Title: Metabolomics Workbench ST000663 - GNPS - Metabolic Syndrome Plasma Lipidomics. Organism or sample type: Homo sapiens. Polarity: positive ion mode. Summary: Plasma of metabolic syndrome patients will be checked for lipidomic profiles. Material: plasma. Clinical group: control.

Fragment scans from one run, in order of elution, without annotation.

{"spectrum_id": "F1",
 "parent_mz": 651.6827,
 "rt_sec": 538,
 "mz_array": [633.6353, 264.2688, 265.2724, 615.6254, 282.2794, 283.2821, 632.6281, 252.2673, 603.6251, 253.2717],
 "intensity_array": [100.0, 37.8, 29.2, 14.2, 6.4, 5.0, 4.3, 4.1, 3.4, 2.5]}

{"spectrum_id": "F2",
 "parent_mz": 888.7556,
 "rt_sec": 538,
 "mz_array": [853.7242, 888.7524, 575.4985, 597.4821, 573.4830, 599.5165, 828.5742, 871.7277, 261.2203, 870.7166],
 "intensity_array": [100.0, 50.0, 16.9, 15.8, 9.6, 5.7, 3.7, 3.6, 3.5, 3.4]}

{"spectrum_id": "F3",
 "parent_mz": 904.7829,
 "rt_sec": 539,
 "mz_array": [631.4890, 605.4782, 577.5161, 575.5035, 887.7248, 869.7268, 853.7312, 293.2096, 851.7208, 589.4857],
 "intensity_array": [100.0, 66.3, 55.4, 29.0, 26.0, 25.4, 23.9, 17.9, 16.1, 14.8]}

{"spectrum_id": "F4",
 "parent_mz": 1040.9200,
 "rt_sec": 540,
 "mz_array": [632.6308, 650.6401, 264.2677, 614.6240],
 "intensity_array": [100.0, 50.6, 6.9, 6.5]}

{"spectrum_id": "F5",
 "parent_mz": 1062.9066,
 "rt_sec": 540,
 "mz_array": [672.6213, 1062.8955, 413.2604, 1045.8442, 310.3095],
 "intensity_array": [100.0, 50.8, 10.8, 8.8, 2.6]}

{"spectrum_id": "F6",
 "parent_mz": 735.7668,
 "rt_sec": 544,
 "mz_array": [718.6121, 102.1297, 576.5092, 184.0752, 548.4658, 440.3840, 717.6154, 463.3802, 438.3562, 462.3656],
 "intensity_array": [100.0, 85.0, 75.6, 73.4, 50.1, 43.8, 42.6, 40.3, 35.5, 35.4]}

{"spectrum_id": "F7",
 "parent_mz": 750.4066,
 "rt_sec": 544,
 "mz_array": [709.3788, 750.4062],
 "intensity_array": [100.0, 13.8]}

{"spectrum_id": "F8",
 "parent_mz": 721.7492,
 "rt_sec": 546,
 "mz_array": [59.0631, 686.6050, 721.7426, 580.5253, 88.1129, 369.3533, 451.2222, 653.6649, 686.6290, 421.3594],
 "intensity_array": [100.0, 64.1, 43.5, 38.0, 34.9, 34.0, 29.9, 21.6, 19.2, 18.5]}

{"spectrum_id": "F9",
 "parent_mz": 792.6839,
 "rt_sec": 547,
 "mz_array": [792.6739, 774.5603, 184.0700, 758.5757, 88.1131, 402.2005, 401.2008, 185.0755, 774.5347, 184.0771],
 "intensity_array": [100.0, 66.5, 49.6, 43.4, 42.6, 31.6, 31.6, 30.7, 20.2, 14.6]}

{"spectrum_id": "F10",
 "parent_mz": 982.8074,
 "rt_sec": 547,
 "mz_array": [88.1151, 862.3954, 967.8266, 429.3764, 430.3752, 965.7576, 922.5720, 808.5726, 427.3499, 967.7125],
 "intensity_array": [100.0, 86.8, 76.6, 69.3, 66.4, 45.9, 44.9, 42.0, 40.7, 30.6]}

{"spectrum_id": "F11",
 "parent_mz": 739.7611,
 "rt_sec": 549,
 "mz_array": [739.7640, 722.6888, 88.1141, 522.5338, 652.6654, 621.5170, 722.5858, 369.3549, 648.6475, 637.3922],
 "intensity_array": [100.0, 41.2, 39.3, 19.1, 16.6, 13.9, 12.5, 11.6, 9.5, 9.4]}

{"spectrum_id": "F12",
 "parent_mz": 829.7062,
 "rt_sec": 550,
 "mz_array": [829.7018, 184.0722, 794.6793, 573.4608, 301.1573, 605.4634, 600.4972, 314.3067, 811.6217, 565.4050],
 "intensity_array": [100.0, 13.2, 2.9, 2.5, 1.8, 1.7, 1.7, 1.2, 1.0, 0.8]}

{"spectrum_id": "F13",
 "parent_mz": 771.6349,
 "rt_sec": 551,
 "mz_array": [771.6296, 689.5593, 59.0627, 184.0754, 59.0684, 689.6019, 686.6338, 185.0770, 184.0857, 706.4912],
 "intensity_array": [100.0, 14.8, 8.0, 5.4, 4.2, 3.0, 3.0, 2.0, 2.0, 2.0]}

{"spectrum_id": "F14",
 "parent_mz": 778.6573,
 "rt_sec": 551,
 "mz_array": [743.6190, 778.6582, 761.6373, 491.3385, 731.6090, 473.3353, 221.0508, 725.6031, 479.2986, 88.1124],
 "intensity_array": [100.0, 83.7, 33.5, 18.9, 15.4, 12.2, 9.2, 7.0, 6.5, 5.3]}

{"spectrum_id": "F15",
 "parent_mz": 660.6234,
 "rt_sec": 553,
 "mz_array": [625.5909, 369.3505, 660.6200, 637.5884, 257.2400, 369.3623, 207.2343, 643.5823, 625.5366, 457.3918],
 "intensity_array": [100.0, 28.3, 12.9, 6.0, 3.8, 3.8, 3.4, 3.0, 2.9, 2.5]}

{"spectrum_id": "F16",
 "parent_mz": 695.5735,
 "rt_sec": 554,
 "mz_array": [580.5391, 369.3502, 327.2500, 309.2440, 579.5340],
 "intensity_array": [100.0, 11.4, 8.6, 4.6, 4.4]}

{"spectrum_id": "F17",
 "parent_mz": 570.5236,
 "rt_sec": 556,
 "mz_array": [570.5194, 165.0906, 429.3722, 142.1592, 553.4965, 205.1184, 137.0961],
 "intensity_array": [100.0, 78.2, 21.4, 20.8, 3.8, 2.5, 1.9]}

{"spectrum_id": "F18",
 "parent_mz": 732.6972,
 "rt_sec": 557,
 "mz_array": [732.6987, 88.1128, 697.5930, 184.0712, 672.5950, 672.6240, 370.3652, 672.5755, 369.3560, 397.3850],
 "intensity_array": [100.0, 16.7, 13.0, 12.8, 11.1, 10.4, 7.0, 5.7, 5.0, 2.9]}

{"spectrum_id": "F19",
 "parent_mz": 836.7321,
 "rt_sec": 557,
 "mz_array": [836.7225, 537.4470, 591.4934, 563.4661, 549.4885, 819.7043, 523.4720, 597.4846, 776.6329, 801.6340],
 "intensity_array": [100.0, 39.6, 38.1, 34.1, 29.2, 24.4, 15.1, 10.7, 7.5, 6.5]}

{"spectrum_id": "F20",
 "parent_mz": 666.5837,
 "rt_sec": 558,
 "mz_array": [370.3546, 648.6582, 371.3564, 369.3515, 649.5681, 649.5947, 648.6844, 370.3798, 369.3746, 316.3140],
 "intensity_array": [100.0, 97.2, 57.7, 55.3, 26.5, 18.0, 12.6, 12.2, 12.2, 10.1]}

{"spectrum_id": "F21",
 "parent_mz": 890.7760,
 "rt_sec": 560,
 "mz_array": [855.7401, 890.7735, 577.5142, 599.5002, 573.4844, 261.2217, 837.7249, 591.4902, 873.7434, 617.5049],
 "intensity_array": [100.0, 62.8, 31.8, 29.8, 22.7, 8.2, 8.0, 4.8, 4.8, 4.7]}

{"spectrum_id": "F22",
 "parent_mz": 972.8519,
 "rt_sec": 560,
 "mz_array": [972.8480, 102.1279, 577.5097, 955.7287, 954.7740, 937.6823, 625.5275, 623.3010, 885.7175, 184.0696],
 "intensity_array": [100.0, 11.7, 3.2, 2.8, 2.6, 2.5, 2.5, 2.5, 2.5, 1.9]}

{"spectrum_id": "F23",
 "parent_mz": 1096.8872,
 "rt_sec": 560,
 "mz_array": [369.3513, 671.5668, 706.5734, 367.3338, 706.6062, 706.6251, 391.2845, 1036.7373, 429.3625, 415.2156],
 "intensity_array": [100.0, 64.8, 19.5, 18.7, 18.3, 15.0, 14.7, 10.6, 9.7, 3.8]}

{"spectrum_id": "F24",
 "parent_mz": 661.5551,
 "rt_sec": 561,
 "mz_array": [369.3529, 264.2692, 292.2944, 293.2123, 189.1573, 265.2713, 175.1491, 135.1206, 109.1019, 243.2143],
 "intensity_array": [100.0, 35.4, 30.7, 28.8, 18.5, 16.4, 11.9, 10.4, 9.4, 7.0]}

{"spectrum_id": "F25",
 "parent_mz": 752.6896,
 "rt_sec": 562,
 "mz_array": [752.6853, 88.1133, 734.7145, 88.0756, 349.2692],
 "intensity_array": [100.0, 36.5, 1.3, 1.0, 0.9]}

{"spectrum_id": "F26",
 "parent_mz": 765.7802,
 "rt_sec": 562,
 "mz_array": [765.7775, 580.5333, 88.1134, 660.6483, 466.3845, 102.1275, 549.4814, 369.3526, 689.5923, 660.6758],
 "intensity_array": [100.0, 88.8, 38.8, 22.0, 18.5, 18.4, 16.0, 11.5, 11.2, 11.0]}

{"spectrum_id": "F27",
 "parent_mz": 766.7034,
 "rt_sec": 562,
 "mz_array": [102.1288, 88.1128, 581.5337, 184.0736, 369.3499, 580.5457, 467.3832, 690.5934, 205.1943, 723.4783],
 "intensity_array": [100.0, 53.2, 52.2, 31.7, 14.5, 9.1, 8.2, 6.6, 5.4, 3.4]}

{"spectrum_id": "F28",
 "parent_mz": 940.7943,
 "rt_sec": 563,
 "mz_array": [905.7515, 940.7857, 603.5322, 623.5012, 577.5153, 649.5162, 311.2374, 429.3762, 578.5213, 575.4984],
 "intensity_array": [100.0, 97.3, 26.5, 15.3, 14.2, 11.4, 4.1, 3.8, 3.5, 3.5]}

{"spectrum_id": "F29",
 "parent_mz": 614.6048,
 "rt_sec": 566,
 "mz_array": [283.2643, 597.5794, 614.5974, 579.5433, 563.3333, 297.0110, 281.0114, 581.3467, 579.5150, 579.5786],
 "intensity_array": [100.0, 72.3, 49.7, 47.7, 24.1, 15.8, 15.0, 4.9, 4.9, 4.9]}

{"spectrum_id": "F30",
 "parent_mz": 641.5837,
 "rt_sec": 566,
 "mz_array": [369.3487, 310.2782, 309.2800, 624.6091, 624.5695, 624.5942, 606.5592, 581.2123, 257.2299, 287.2805],
 "intensity_array": [100.0, 57.6, 50.1, 27.7, 12.2, 10.8, 8.0, 7.8, 7.8, 7.3]}

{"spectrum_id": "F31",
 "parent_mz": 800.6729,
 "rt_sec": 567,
 "mz_array": [782.7348, 800.6741, 264.2685, 502.4940, 599.5047, 782.5543, 782.5839, 184.0723, 392.2865, 391.2864],
 "intensity_array": [100.0, 47.6, 25.8, 18.3, 9.8, 8.0, 6.1, 6.0, 5.8, 5.8]}

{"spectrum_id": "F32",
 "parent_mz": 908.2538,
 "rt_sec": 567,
 "mz_array": [908.2637, 431.0998, 872.7709, 430.0872, 429.0950, 355.0708, 597.4813, 357.0663, 625.5057, 281.0467],
 "intensity_array": [100.0, 27.1, 19.9, 19.2, 16.6, 15.9, 8.2, 7.2, 6.3, 5.7]}

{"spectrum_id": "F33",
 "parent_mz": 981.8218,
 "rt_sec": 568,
 "mz_array": [981.8157, 964.7310, 964.7610, 445.3661, 921.6694, 927.5336, 59.0635, 159.1181, 173.0725, 291.2247],
 "intensity_array": [100.0, 26.7, 6.8, 6.1, 5.9, 4.4, 3.8, 2.8, 2.5, 2.5]}

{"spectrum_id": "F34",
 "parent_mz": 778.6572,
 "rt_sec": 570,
 "mz_array": [778.6615, 743.6215, 761.6300, 491.3439, 473.3251, 221.0487, 237.0401, 731.5938, 725.6033, 209.0121],
 "intensity_array": [100.0, 95.2, 29.9, 16.6, 16.0, 15.2, 8.2, 7.2, 6.4, 6.3]}

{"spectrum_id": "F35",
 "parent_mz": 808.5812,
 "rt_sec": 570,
 "mz_array": [808.5787, 184.0710, 577.5167, 749.5065, 791.6556, 625.5095, 549.4836, 603.5230, 577.5460, 88.1143],
 "intensity_array": [100.0, 13.9, 13.7, 7.5, 6.2, 4.8, 4.3, 1.7, 1.7, 1.6]}

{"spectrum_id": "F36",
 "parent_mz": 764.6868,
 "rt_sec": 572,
 "mz_array": [547.4711, 493.4248, 521.4539, 465.3933, 519.4382, 102.1282, 467.4097, 579.5266, 575.4978, 747.6381],
 "intensity_array": [100.0, 85.3, 43.6, 42.6, 39.6, 30.6, 25.6, 22.3, 16.2, 4.9]}

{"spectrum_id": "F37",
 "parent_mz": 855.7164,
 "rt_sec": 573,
 "mz_array": [855.7113, 600.5123, 59.0637, 599.4977, 184.0775, 564.4938, 838.6813, 838.7044, 819.6320, 819.6522],
 "intensity_array": [100.0, 6.1, 5.7, 2.8, 2.6, 2.2, 2.0, 2.0, 2.0, 2.0]}

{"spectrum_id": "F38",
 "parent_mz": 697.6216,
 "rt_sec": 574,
 "mz_array": [697.6175, 582.5358, 59.0621, 600.4520, 580.5407, 369.3558, 600.4692, 583.4399],
 "intensity_array": [100.0, 42.2, 24.0, 9.0, 8.9, 7.1, 4.5, 4.4]}

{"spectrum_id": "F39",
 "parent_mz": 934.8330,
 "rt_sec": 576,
 "mz_array": [934.8213, 623.5009, 625.5192, 917.7178, 88.1144, 613.4763, 339.2925, 615.5121, 605.5497, 599.5124],
 "intensity_array": [100.0, 75.1, 33.2, 28.0, 10.3, 8.6, 4.8, 4.1, 3.9, 3.5]}

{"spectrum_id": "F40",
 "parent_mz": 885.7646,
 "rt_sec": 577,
 "mz_array": [576.5062, 574.4908, 575.5012, 868.7066, 573.4851, 550.4917, 626.5239, 602.5178, 850.7061, 784.5824],
 "intensity_array": [100.0, 58.2, 51.9, 45.9, 28.0, 8.1, 5.8, 5.5, 5.3, 4.0]}

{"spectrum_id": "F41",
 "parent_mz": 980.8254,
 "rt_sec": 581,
 "mz_array": [963.7253, 655.4891, 291.2313],
 "intensity_array": [100.0, 11.9, 8.6]}

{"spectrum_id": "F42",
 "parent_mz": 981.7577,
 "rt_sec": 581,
 "mz_array": [964.7265, 981.7535, 656.4954, 291.2318, 655.4935, 963.7352, 292.2361],
 "intensity_array": [100.0, 17.9, 8.4, 5.5, 4.1, 2.7, 2.3]}

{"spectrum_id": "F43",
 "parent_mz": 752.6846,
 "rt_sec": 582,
 "mz_array": [752.6790, 479.4089, 88.1135, 535.4680, 481.4192, 453.3887, 507.4376, 509.4593, 521.4557, 493.4270],
 "intensity_array": [100.0, 12.9, 11.2, 10.8, 10.2, 8.6, 7.9, 6.2, 5.7, 5.5]}

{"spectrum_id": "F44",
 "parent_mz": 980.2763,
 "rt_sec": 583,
 "mz_array": [980.2742, 897.6929, 429.0870, 503.1000, 355.0706, 281.0500, 821.6477, 963.7159, 341.0124, 295.1062],
 "intensity_array": [100.0, 19.1, 16.7, 14.7, 12.7, 7.3, 4.3, 4.0, 3.1, 2.8]}

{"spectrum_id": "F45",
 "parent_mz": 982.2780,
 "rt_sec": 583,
 "mz_array": [982.2759, 964.7324, 656.4973, 355.0746, 505.0977, 429.1034, 503.1126, 963.7155, 430.0912, 281.0495],
 "intensity_array": [100.0, 52.3, 6.6, 5.7, 4.7, 3.9, 3.7, 3.4, 3.1, 3.0]}

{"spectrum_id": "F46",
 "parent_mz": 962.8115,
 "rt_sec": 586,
 "mz_array": [962.8034, 88.1126, 651.5260, 651.5464, 649.5077, 601.5227, 945.7682, 653.5380, 945.7368, 663.5158],
 "intensity_array": [100.0, 12.7, 10.9, 6.9, 5.3, 4.8, 3.8, 2.5, 2.5, 2.1]}

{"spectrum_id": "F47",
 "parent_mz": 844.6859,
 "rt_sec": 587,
 "mz_array": [547.4632, 827.7003, 546.4587, 549.4776, 548.4750, 599.4948, 598.4895, 573.4762, 545.4547, 601.5107],
 "intensity_array": [100.0, 86.2, 79.4, 79.0, 73.3, 67.1, 48.6, 36.8, 32.3, 26.2]}

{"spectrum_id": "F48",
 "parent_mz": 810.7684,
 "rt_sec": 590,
 "mz_array": [184.0735, 88.1134, 551.5028, 523.4582, 579.5519, 807.9080, 793.6304, 551.4788, 551.5258, 777.6038],
 "intensity_array": [100.0, 55.6, 23.1, 20.3, 10.0, 6.5, 6.4, 5.4, 5.2, 4.8]}

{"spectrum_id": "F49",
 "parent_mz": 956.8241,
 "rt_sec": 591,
 "mz_array": [874.6908, 597.4791, 924.7634, 798.6580, 88.1139, 898.7086, 874.7339, 939.7827, 921.7608, 939.7157],
 "intensity_array": [100.0, 33.6, 31.5, 24.2, 19.6, 19.3, 15.4, 15.3, 13.0, 11.0]}

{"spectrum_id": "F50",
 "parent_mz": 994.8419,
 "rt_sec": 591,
 "mz_array": [994.8291, 429.3723, 445.3600, 977.7422, 648.5119, 672.4838, 88.1133, 934.7064, 649.5144, 446.3827],
 "intensity_array": [100.0, 54.2, 9.9, 8.6, 7.6, 6.3, 4.6, 4.0, 3.7, 3.3]}

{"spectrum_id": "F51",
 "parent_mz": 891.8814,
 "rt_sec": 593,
 "mz_array": [891.8805, 874.7485, 88.1136, 856.7526, 786.7608, 578.5309, 576.5049, 577.5300, 874.7944, 591.4897],
 "intensity_array": [100.0, 16.0, 15.1, 12.6, 12.5, 11.3, 10.6, 10.0, 9.8, 8.5]}

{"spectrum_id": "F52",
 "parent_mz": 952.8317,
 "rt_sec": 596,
 "mz_array": [952.8221, 102.1281, 935.7267, 599.5014, 647.4874, 88.1132, 935.6968, 639.3022, 337.2721, 831.6862],
 "intensity_array": [100.0, 21.8, 9.7, 9.1, 3.3, 3.1, 2.2, 1.8, 1.7, 1.5]}

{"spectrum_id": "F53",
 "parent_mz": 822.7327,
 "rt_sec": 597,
 "mz_array": [822.7308, 523.4575, 524.4604, 522.4543, 605.5313, 525.4685, 604.5259, 520.4267, 521.4467, 577.5050],
 "intensity_array": [100.0, 14.8, 13.7, 12.2, 9.3, 6.9, 6.5, 5.8, 5.7, 5.7]}

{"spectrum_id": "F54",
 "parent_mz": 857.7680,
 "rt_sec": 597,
 "mz_array": [600.5035, 562.4892, 560.4728, 840.7123, 598.4903, 561.4876, 559.4692, 599.4992, 576.5057, 597.4870],
 "intensity_array": [100.0, 97.1, 90.5, 80.0, 63.4, 54.6, 50.0, 34.4, 24.0, 23.3]}

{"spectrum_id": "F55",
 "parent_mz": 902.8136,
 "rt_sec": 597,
 "mz_array": [902.8042, 102.1288, 577.5168, 456.3857, 899.7986, 622.4623, 590.5231, 885.7789, 601.5122, 885.7166],
 "intensity_array": [100.0, 31.4, 2.7, 2.4, 2.2, 1.7, 1.6, 1.5, 1.2, 1.1]}

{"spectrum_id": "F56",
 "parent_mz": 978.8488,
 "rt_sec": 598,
 "mz_array": [978.8398, 102.1283, 943.7888, 843.7371, 961.8049, 961.7192, 599.4824, 60.0845, 712.4406, 623.5073],
 "intensity_array": [100.0, 23.1, 3.9, 2.6, 2.4, 1.4, 1.1, 1.0, 1.0, 0.9]}

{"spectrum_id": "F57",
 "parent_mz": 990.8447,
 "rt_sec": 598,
 "mz_array": [990.8406, 88.1138, 930.6390, 623.5040, 599.5139, 601.5101, 573.4720, 573.5004, 987.6085, 597.4928],
 "intensity_array": [100.0, 15.0, 5.1, 3.2, 2.6, 2.3, 2.0, 1.5, 1.3, 1.3]}

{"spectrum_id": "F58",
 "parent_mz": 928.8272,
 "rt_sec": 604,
 "mz_array": [928.8250, 102.1285, 911.7164, 88.1139, 603.5205, 831.5281, 893.6475, 911.7614, 835.5294, 849.5314],
 "intensity_array": [100.0, 25.7, 4.7, 3.9, 2.9, 2.3, 1.9, 1.8, 1.4, 1.1]}

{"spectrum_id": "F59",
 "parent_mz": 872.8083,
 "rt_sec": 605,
 "mz_array": [575.4965, 577.5087, 855.7330, 576.5055, 599.4955, 574.4902, 598.4911, 573.4838, 601.5088, 600.5068],
 "intensity_array": [100.0, 87.9, 86.2, 83.4, 75.6, 67.9, 55.0, 33.6, 33.2, 24.4]}

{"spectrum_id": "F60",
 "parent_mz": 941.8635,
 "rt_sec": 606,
 "mz_array": [88.1140, 89.1180, 630.5574, 661.4199, 924.7526, 604.5388, 599.5048, 629.5483, 938.8140, 577.5135],
 "intensity_array": [100.0, 12.0, 7.0, 5.4, 4.1, 3.8, 3.4, 3.2, 3.0, 2.2]}

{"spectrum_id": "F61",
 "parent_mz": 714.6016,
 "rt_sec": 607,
 "mz_array": [369.3513, 714.5989, 385.3456, 247.2355, 367.3304, 161.1371, 147.1167, 175.1493, 551.4983, 215.1744],
 "intensity_array": [100.0, 35.0, 10.7, 9.8, 9.3, 6.2, 5.6, 5.3, 3.8, 3.6]}

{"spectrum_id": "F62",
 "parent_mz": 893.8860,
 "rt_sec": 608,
 "mz_array": [88.1133, 858.6993, 577.5049, 89.1172, 806.5678, 846.6592, 619.5143, 576.5018, 605.5306, 828.6514],
 "intensity_array": [100.0, 37.9, 35.1, 30.2, 29.0, 25.9, 24.9, 24.7, 24.7, 23.9]}

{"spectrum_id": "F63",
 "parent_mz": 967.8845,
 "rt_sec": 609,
 "mz_array": [88.1136, 89.1160, 950.8000],
 "intensity_array": [100.0, 9.8, 2.8]}

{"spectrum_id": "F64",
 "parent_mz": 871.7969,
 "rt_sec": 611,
 "mz_array": [550.4891, 854.7269, 598.4869, 549.4848, 576.5037, 574.4886, 597.4850, 575.5007, 572.4731, 600.5026],
 "intensity_array": [100.0, 72.5, 65.7, 63.3, 50.8, 29.8, 28.3, 27.6, 26.7, 24.7]}

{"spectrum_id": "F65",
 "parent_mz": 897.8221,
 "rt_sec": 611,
 "mz_array": [576.5049, 575.5017, 880.7430, 600.5056, 624.5057, 599.5020, 602.5214, 598.4899, 623.5022, 287.2370],
 "intensity_array": [100.0, 69.3, 59.0, 43.4, 40.2, 23.2, 21.2, 20.7, 18.3, 11.0]}

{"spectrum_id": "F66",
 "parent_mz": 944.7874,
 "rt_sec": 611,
 "mz_array": [88.1137, 116.1438, 601.5165, 575.5065, 599.5023, 649.5195, 625.5201, 623.5116, 623.4867, 647.5308],
 "intensity_array": [100.0, 75.6, 42.1, 41.6, 37.7, 33.3, 31.7, 17.8, 16.4, 16.3]}

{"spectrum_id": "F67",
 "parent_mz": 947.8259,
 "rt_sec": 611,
 "mz_array": [602.5193, 626.5203, 601.5151, 930.7603, 625.5176, 648.4995, 650.5173, 647.5012, 339.2879, 600.5044],
 "intensity_array": [100.0, 70.1, 62.4, 51.3, 39.7, 35.5, 23.0, 13.5, 11.7, 11.2]}

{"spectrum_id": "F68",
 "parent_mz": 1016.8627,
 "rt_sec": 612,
 "mz_array": [1016.8552, 88.1129, 956.7080, 601.5154, 602.5331, 999.7086, 999.8057, 998.7126, 626.5161, 648.5167],
 "intensity_array": [100.0, 22.8, 12.7, 8.5, 8.2, 6.0, 5.5, 5.5, 5.2, 4.1]}

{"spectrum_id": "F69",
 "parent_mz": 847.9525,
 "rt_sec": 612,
 "mz_array": [550.4873, 602.5195, 574.4883, 576.5032, 548.4732, 549.4843, 547.4699, 573.4853, 575.5004, 601.5168],
 "intensity_array": [100.0, 86.2, 84.2, 78.1, 77.7, 75.5, 53.7, 50.3, 49.0, 46.4]}

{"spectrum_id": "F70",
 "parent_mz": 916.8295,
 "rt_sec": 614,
 "mz_array": [916.8237, 88.1137, 605.5469, 603.5319, 899.7599, 601.5171, 617.5114],
 "intensity_array": [100.0, 35.2, 12.0, 12.0, 3.5, 3.1, 0.9]}

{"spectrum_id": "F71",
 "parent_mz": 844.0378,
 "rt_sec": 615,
 "mz_array": [546.5500, 544.5326, 572.5757, 544.5497, 826.7951, 250.2567, 544.5585, 826.7178],
 "intensity_array": [100.0, 41.6, 34.1, 33.3, 30.7, 16.9, 16.6, 10.2]}

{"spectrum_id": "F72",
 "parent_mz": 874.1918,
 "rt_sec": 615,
 "mz_array": [576.5034, 600.5043, 575.5002, 856.7427, 599.5011, 574.4899, 602.5198, 573.4866, 578.5204, 601.5182],
 "intensity_array": [100.0, 86.6, 71.8, 60.6, 57.2, 42.7, 38.0, 23.8, 19.2, 18.4]}

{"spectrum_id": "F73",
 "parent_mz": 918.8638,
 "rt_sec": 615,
 "mz_array": [600.5033, 575.5004, 576.5013, 599.5049, 602.5157, 88.1136, 574.4890, 102.1291, 578.5160, 607.5563],
 "intensity_array": [100.0, 99.3, 98.4, 67.7, 61.2, 56.9, 55.1, 46.8, 43.2, 36.8]}

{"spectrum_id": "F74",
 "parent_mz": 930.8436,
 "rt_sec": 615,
 "mz_array": [930.8411, 102.1289, 88.1135, 898.7174, 74.0982, 927.9009, 913.6892, 913.7216, 601.5067, 913.8385],
 "intensity_array": [100.0, 33.3, 3.9, 1.9, 1.9, 1.7, 1.1, 1.0, 0.9, 0.9]}

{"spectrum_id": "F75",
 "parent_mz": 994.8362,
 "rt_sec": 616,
 "mz_array": [88.1135, 601.5161, 430.3811, 599.5047, 445.3675, 977.6595, 517.4766, 977.6984, 89.1164, 533.4786],
 "intensity_array": [100.0, 58.6, 44.3, 38.5, 31.6, 19.1, 17.5, 12.3, 11.1, 10.3]}

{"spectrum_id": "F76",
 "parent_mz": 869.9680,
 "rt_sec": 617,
 "mz_array": [782.5721, 572.5850, 570.5685, 184.0751, 598.5892, 250.2551, 572.5585, 852.7086, 851.6321, 563.4817],
 "intensity_array": [100.0, 24.8, 14.8, 12.3, 11.6, 10.3, 8.3, 5.6, 5.6, 4.5]}

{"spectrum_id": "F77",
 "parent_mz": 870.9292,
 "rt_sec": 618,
 "mz_array": [603.5336, 853.7299, 575.4996, 573.4830, 597.4862, 233.1906, 549.4876, 571.4662, 599.5064, 783.5656],
 "intensity_array": [100.0, 99.0, 98.1, 77.9, 74.8, 61.5, 54.3, 35.8, 28.5, 26.3]}

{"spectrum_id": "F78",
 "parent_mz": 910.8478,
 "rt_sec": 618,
 "mz_array": [589.5159, 893.7527, 892.8414, 613.5156, 611.5012, 623.5000, 625.5157, 577.5167, 563.4991, 601.5143],
 "intensity_array": [100.0, 46.0, 34.7, 24.5, 24.3, 20.6, 18.1, 15.6, 13.7, 13.4]}

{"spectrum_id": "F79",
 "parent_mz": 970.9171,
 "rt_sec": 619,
 "mz_array": [88.1136, 102.1289, 89.1168, 116.1442, 845.5370, 863.5573, 967.7400, 905.6405],
 "intensity_array": [100.0, 19.6, 19.3, 13.9, 4.9, 4.1, 4.0, 3.8]}

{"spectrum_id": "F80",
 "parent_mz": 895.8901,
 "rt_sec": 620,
 "mz_array": [88.1132, 598.5867, 89.1165, 808.5836, 848.6627, 860.7038, 580.5220, 830.6472, 878.7156, 598.4955],
 "intensity_array": [100.0, 34.4, 31.5, 19.7, 16.6, 15.3, 15.2, 13.5, 12.7, 12.0]}

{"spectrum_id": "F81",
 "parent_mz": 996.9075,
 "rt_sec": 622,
 "mz_array": [675.5518, 88.1136, 116.1440, 623.5010, 979.7859, 651.5527, 677.5702, 699.5596, 89.1166, 267.2661],
 "intensity_array": [100.0, 57.7, 36.1, 34.7, 29.9, 17.7, 15.5, 12.9, 11.5, 10.1]}

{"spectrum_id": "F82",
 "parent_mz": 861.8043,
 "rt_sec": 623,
 "mz_array": [564.5058, 562.4913, 602.5228, 588.5056, 563.5014, 604.5371, 576.5027, 561.4840, 587.5046, 843.8346],
 "intensity_array": [100.0, 80.0, 68.6, 60.0, 57.5, 46.1, 45.9, 40.1, 30.7, 26.3]}

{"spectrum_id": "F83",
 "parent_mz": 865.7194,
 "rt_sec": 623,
 "mz_array": [865.7169, 602.5288, 583.4748, 604.5163, 602.5054, 564.5105],
 "intensity_array": [100.0, 4.0, 4.0, 2.7, 2.7, 2.0]}

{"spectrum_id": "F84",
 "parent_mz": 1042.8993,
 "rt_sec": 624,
 "mz_array": [1042.8923, 982.7339, 627.5363, 961.6163, 982.7797, 1025.7091, 603.5187, 88.1133, 961.6619, 981.7299],
 "intensity_array": [100.0, 25.5, 12.4, 12.4, 10.5, 10.2, 10.0, 10.0, 8.9, 7.5]}

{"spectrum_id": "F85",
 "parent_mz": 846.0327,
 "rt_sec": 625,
 "mz_array": [758.5652, 546.5639, 828.8149, 184.0743, 369.3451, 758.5895, 369.3580, 600.4885],
 "intensity_array": [100.0, 73.3, 38.7, 38.0, 17.2, 12.3, 8.3, 5.5]}

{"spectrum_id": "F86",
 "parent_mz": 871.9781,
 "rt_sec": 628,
 "mz_array": [784.5891, 572.5819, 784.5613, 854.8393, 572.5623, 574.5909, 184.0728, 615.6313, 574.4725, 250.2380],
 "intensity_array": [100.0, 52.4, 43.7, 41.6, 28.4, 15.2, 11.8, 7.8, 7.6, 7.5]}

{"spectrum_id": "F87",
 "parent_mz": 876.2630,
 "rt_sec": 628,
 "mz_array": [602.5192, 576.5039, 578.5185, 575.5003, 601.5163, 577.5159, 858.7582, 604.5342, 603.5309, 263.2365],
 "intensity_array": [100.0, 90.0, 83.3, 51.3, 48.1, 47.3, 15.1, 9.7, 5.4, 3.2]}

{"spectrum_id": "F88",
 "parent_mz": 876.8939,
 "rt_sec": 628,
 "mz_array": [577.5082, 603.5226, 602.5196, 576.5039, 578.5189, 579.5221, 575.5001, 859.7623, 601.5161, 605.5380],
 "intensity_array": [100.0, 97.0, 86.2, 85.9, 79.9, 79.3, 31.5, 27.9, 27.7, 11.1]}

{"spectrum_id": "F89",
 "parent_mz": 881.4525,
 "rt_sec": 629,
 "mz_array": [879.7413, 577.5229, 623.5034, 599.5007, 624.5050, 598.4965, 602.5247, 575.5048, 600.5067, 879.7930],
 "intensity_array": [100.0, 22.5, 14.6, 12.9, 11.7, 11.4, 10.8, 10.2, 10.0, 8.7]}

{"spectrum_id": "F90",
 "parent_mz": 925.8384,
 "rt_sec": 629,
 "mz_array": [604.5350, 578.5212, 603.5313, 908.7732, 577.5151, 624.5037, 626.5197, 628.5353, 652.5342, 625.5153],
 "intensity_array": [100.0, 58.1, 56.2, 55.2, 38.9, 33.0, 31.7, 27.8, 18.7, 16.1]}

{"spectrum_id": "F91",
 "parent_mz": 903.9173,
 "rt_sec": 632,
 "mz_array": [604.5305, 603.5247, 605.5394, 602.5167, 606.5428, 886.7802, 601.5094, 600.5033, 630.5438, 629.5369],
 "intensity_array": [100.0, 87.5, 81.2, 66.1, 65.5, 59.1, 43.0, 16.8, 16.2, 15.3]}

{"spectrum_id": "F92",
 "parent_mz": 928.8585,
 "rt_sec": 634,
 "mz_array": [911.7918, 629.5390, 628.5343, 578.5178, 605.5381, 655.5548, 604.5334, 627.5244, 579.5215, 654.5500],
 "intensity_array": [100.0, 71.5, 57.4, 44.1, 42.6, 42.4, 41.2, 38.2, 37.2, 32.8]}

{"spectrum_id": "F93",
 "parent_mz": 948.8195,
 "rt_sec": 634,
 "mz_array": [675.5536, 88.1132, 575.5023, 651.5515, 116.1439, 89.1170, 267.2646, 603.5272, 647.5237, 579.5165],
 "intensity_array": [100.0, 75.8, 74.3, 44.0, 20.5, 15.0, 11.4, 11.3, 6.2, 5.4]}

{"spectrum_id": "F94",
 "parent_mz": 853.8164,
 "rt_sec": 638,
 "mz_array": [579.5239, 580.5275, 553.5085, 578.5215, 554.5110, 552.5039, 551.4995, 577.5195, 608.5536, 581.5299],
 "intensity_array": [100.0, 86.4, 56.6, 47.0, 38.9, 36.1, 12.4, 9.1, 3.9, 3.2]}

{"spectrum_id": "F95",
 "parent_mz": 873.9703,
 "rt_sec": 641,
 "mz_array": [600.5049, 576.5125, 574.5856, 786.5834, 602.5101, 856.7492, 577.4996, 574.4935, 578.5208, 856.8234],
 "intensity_array": [100.0, 91.8, 85.5, 54.0, 42.1, 40.3, 31.4, 31.3, 27.5, 23.9]}

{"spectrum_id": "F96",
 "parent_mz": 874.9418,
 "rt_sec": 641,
 "mz_array": [601.5156, 575.4998, 577.5159, 857.7566, 603.5343, 600.5035, 263.2377, 787.6035, 549.4814, 575.6029],
 "intensity_array": [100.0, 96.8, 83.3, 13.7, 13.2, 4.0, 4.0, 3.0, 2.7, 2.7]}

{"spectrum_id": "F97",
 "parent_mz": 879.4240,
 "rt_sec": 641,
 "mz_array": [579.5233, 578.5189, 605.5386, 604.5342, 577.5132, 603.5320, 581.5372, 580.5379, 576.5040, 861.7788],
 "intensity_array": [100.0, 83.2, 71.1, 55.2, 36.3, 13.2, 12.2, 10.6, 9.8, 3.9]}

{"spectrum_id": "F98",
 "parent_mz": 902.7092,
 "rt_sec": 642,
 "mz_array": [603.5316, 601.5171, 605.5471, 885.7862, 629.5472, 577.5164],
 "intensity_array": [100.0, 49.6, 43.1, 8.9, 6.4, 3.9]}

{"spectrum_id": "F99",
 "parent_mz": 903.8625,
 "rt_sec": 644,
 "mz_array": [604.5358, 602.5206, 603.5319, 606.5508, 601.5161, 605.5479, 886.7900, 630.5526, 578.5192, 629.5477],
 "intensity_array": [100.0, 60.7, 53.4, 50.1, 31.5, 24.7, 14.5, 8.2, 4.1, 3.4]}

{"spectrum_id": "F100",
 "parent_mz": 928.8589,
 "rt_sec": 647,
 "mz_array": [605.5473, 629.5487, 627.5312, 911.7968, 631.5620, 655.5642, 603.5328, 599.5062, 577.5192, 601.5175],
 "intensity_array": [100.0, 95.2, 94.5, 48.3, 34.4, 17.2, 15.5, 14.9, 10.8, 10.7]}
